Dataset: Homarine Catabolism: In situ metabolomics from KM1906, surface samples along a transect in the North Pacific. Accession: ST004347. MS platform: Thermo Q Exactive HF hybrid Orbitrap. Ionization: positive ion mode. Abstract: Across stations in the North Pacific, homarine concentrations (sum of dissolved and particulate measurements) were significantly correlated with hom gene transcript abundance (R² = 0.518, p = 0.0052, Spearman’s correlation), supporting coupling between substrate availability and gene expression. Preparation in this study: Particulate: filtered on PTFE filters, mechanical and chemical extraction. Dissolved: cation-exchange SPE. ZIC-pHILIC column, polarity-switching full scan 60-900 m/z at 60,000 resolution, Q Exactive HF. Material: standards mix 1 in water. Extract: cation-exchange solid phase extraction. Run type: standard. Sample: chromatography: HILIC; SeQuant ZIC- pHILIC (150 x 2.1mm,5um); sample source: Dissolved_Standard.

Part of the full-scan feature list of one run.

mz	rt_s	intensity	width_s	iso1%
361.075	734	8.1e4	13	-
443.135	734	4.6e4	15	-
421.127	734	4.5e4	23	-
264.090	734	4.2e4	13	-
340.028	734	3.6e4	24	-
333.028	734	3.1e4	10	-
427.107	734	2.6e4	19	-
383.057	734	2.6e4	9	-
168.964	734	2.4e4	7	-
273.127	734	2.4e4	21	-
477.123	734	2.4e4	8	-
199.991	735	1.1e5	18	-
116.035	735	4.7e4	13	-
125.038	735	3.9e4	68	-
128.144	735	2.9e4	22	-
109.102	735	2.2e4	37	-
254.045	736	4.1e4	18	-
235.000	736	3.6e4	18	-
219.023	736	2.7e4	10	-
240.143	736	2.7e4	19	-
161.129	736	2.7e4	24	-
355.010	736	2.6e4	7	-
443.109	736	1.8e4	15	-
108.081	736	1.7e4	13	-
353.057	737	8.4e4	9	-
60.058	737	4.7e4	36	-
212.022	737	3.0e4	17	-
397.021	737	2.9e4	12	-
315.301	737	2.6e4	11	-
299.101	737	2.5e4	21	-
340.268	737	2.0e4	4	-
420.332	737	2.0e4	16	-
74.024	738	7.1e4	13	-
403.086	738	6.9e4	11	-
239.983	738	3.8e4	18	-
468.047	738	2.9e4	7	-
85.048	738	2.3e4	14	-
213.018	738	2.2e4	13	-
263.054	738	2.0e4	8	-
369.022	739	4.0e4	10	-
184.170	739	2.7e4	48	-
315.022	739	2.1e4	13	-
441.070	739	2.1e4	6	-
473.113	739	2.1e4	13	-
167.107	739	1.8e4	25	-
395.068	740	5.9e4	10	-
320.035	740	2.6e4	11	-
261.034	740	2.3e4	10	-
409.125	740	1.9e4	7	-
293.040	741	1.1e5	16	-
373.086	741	1.1e5	9	-
140.034	741	9.6e4	11	-
276.015	741	5.9e4	11	-
375.039	741	5.2e4	11	-
230.085	741	3.5e4	68	-
101.024	741	2.7e4	10	-
213.048	741	2.2e4	11	-
233.967	741	2.1e4	11	-
140.144	741	2.1e4	9	-
191.067	741	1.7e4	12	-
214.012	742	8.9e4	11	-
307.018	742	7.4e4	12	-
134.027	742	4.6e4	14	-
277.011	742	3.9e4	12	-
474.112	742	3.4e4	15	-
347.040	742	3.3e4	11	-
425.068	742	2.7e4	11	-
481.063	742	2.5e4	11	-
239.051	742	2.0e4	10	-
255.029	742	5.2e4	12	-
417.050	742	4.6e4	13	-
281.994	742	4.5e4	14	-
488.075	742	4.3e4	10	-
237.108	742	4.1e4	6	-
510.058	742	3.2e4	12	-
275.977	742	2.5e4	10	-
254.033	742	2.4e4	7	-
117.066	742	2.1e4	17	-
374.037	742	1.8e4	12	-
90.038	743	5.6e4	14	-
249.145	743	2.2e4	10	-
107.086	743	2.0e4	16	-
88.022	744	8.5e4	18	-
348.036	744	4.5e4	17	-
306.015	744	4.0e4	36	-
298.053	744	3.6e4	15	-
124.051	744	3.0e4	18	-
235.993	744	2.9e4	12	-
182.165	744	2.4e4	12	-
179.064	744	2.2e4	17	-
349.129	744	2.0e4	6	-
84.081	744	1.9e4	8	-
95.086	745	2.8e4	28	-
118.032	745	2.0e4	5	-
277.098	745	1.7e4	4	-
335.009	746	8.0e4	15	-
115.095	746	3.7e4	66	-
370.018	746	3.1e4	13	-
496.093	746	1.9e4	7	-
166.065	747	2.2e4	44	-
375.001	747	1.7e4	10	-
127.073	748	4.2e4	76	-
148.112	748	2.2e4	28	-
120.056	748	2.1e4	11	-
265.104	748	1.9e4	14	-
332.059	748	1.7e4	7	-
356.881	749	3.1e4	15	-
198.185	750	2.7e4	25	-
183.161	750	1.9e4	5	-
313.996	751	2.6e4	18	-
116.002	751	2.2e4	19	-
274.894	751	2.1e4	7	-
422.870	751	2.0e4	10	-
384.404	751	1.9e4	10	-
316.189	751	1.8e4	9	-
73.065	751	1.7e4	19	-
401.152	752	3.7e4	10	-
134.064	752	2.3e4	14	-
198.008	752	2.3e4	5	-
315.301	752	2.0e4	9	-
315.921	752	1.9e4	9	-
168.964	752	1.8e4	10	-
128.107	752	1.7e4	13	-
131.118	754	6.7e4	76	-
191.164	754	2.5e4	16	-
107.967	754	2.4e4	11	-
317.084	754	1.0e5	12	-
265.010	754	5.3e4	12	-
341.987	754	3.5e4	15	-
239.034	754	3.2e4	7	-
259.982	754	2.8e4	10	-
277.098	754	2.0e4	5	-
340.268	754	2.0e4	7	-
224.972	755	6.8e4	12	-
339.066	755	4.7e4	11	-
123.055	755	4.5e4	14	-
320.005	755	3.8e4	13	-
190.050	755	3.1e4	44	-
122.097	755	2.7e4	16	-
128.144	755	2.5e4	18	-
399.891	755	2.4e4	17	-
91.051	755	1.8e4	5	-
96.045	756	5.0e4	6	-
346.970	756	2.8e4	10	-
140.021	756	2.8e4	13	-
335.978	756	2.2e4	15	-
268.894	756	2.0e4	13	-
138.066	757	3.2e4	8	-
211.097	757	1.9e4	9	-
306.977	758	1.1e5	15	-
222.023	758	2.8e4	10	-
104.383	758	2.2e4	11	-
331.001	759	4.9e4	4	-
232.114	759	2.6e4	50	-
84.081	759	2.1e4	11	-
352.983	759	2.0e4	5	-
171.005	760	4.6e4	15	-
278.987	760	4.4e4	11	-
96.056	760	4.1e4	17	-
103.087	760	4.1e4	27	-
69.045	760	3.3e4	22	-
85.051	760	3.1e4	20	-
261.121	760	3.0e4	79	-
286.991	760	2.9e4	14	-
84.058	760	1.8e4	4	-
104.384	761	4.7e4	15	-
77.039	761	4.6e4	31	-
288.975	761	3.1e4	14	-
452.999	761	3.1e4	10	-
106.972	761	2.1e4	8	-
60.082	762	1.1e5	16	-
104.163	762	5.0e4	15	-
246.950	762	4.4e4	14	-
227.255	762	4.3e4	50	-
206.140	762	2.5e4	54	-
191.164	762	2.4e4	19	-
199.054	762	2.3e4	30	-
214.969	763	6.3e4	20	-
60.058	763	4.5e4	28	-
104.052	763	3.9e4	6	-
292.947	763	3.7e4	16	-
210.998	763	3.7e4	12	-
355.259	763	3.0e4	21	-
248.982	763	3.0e4	10	-
265.177	763	2.7e4	18	-
357.099	763	7.9e4	25	-
103.832	763	5.3e4	15	-
124.041	763	3.1e4	45	-
95.019	763	2.1e4	31	-
275.143	764	5.5e4	27	-
292.048	764	2.7e4	5	-
85.077	764	2.6e4	5	-
73.065	764	2.5e4	11	-
373.094	765	4.5e4	19	-
132.077	765	2.2e4	22	-
211.038	766	8.2e4	8	-
63.058	766	3.6e4	27	-
374.059	766	3.6e4	16	-
232.007	766	3.1e4	10	-
67.042	766	2.7e4	58	-
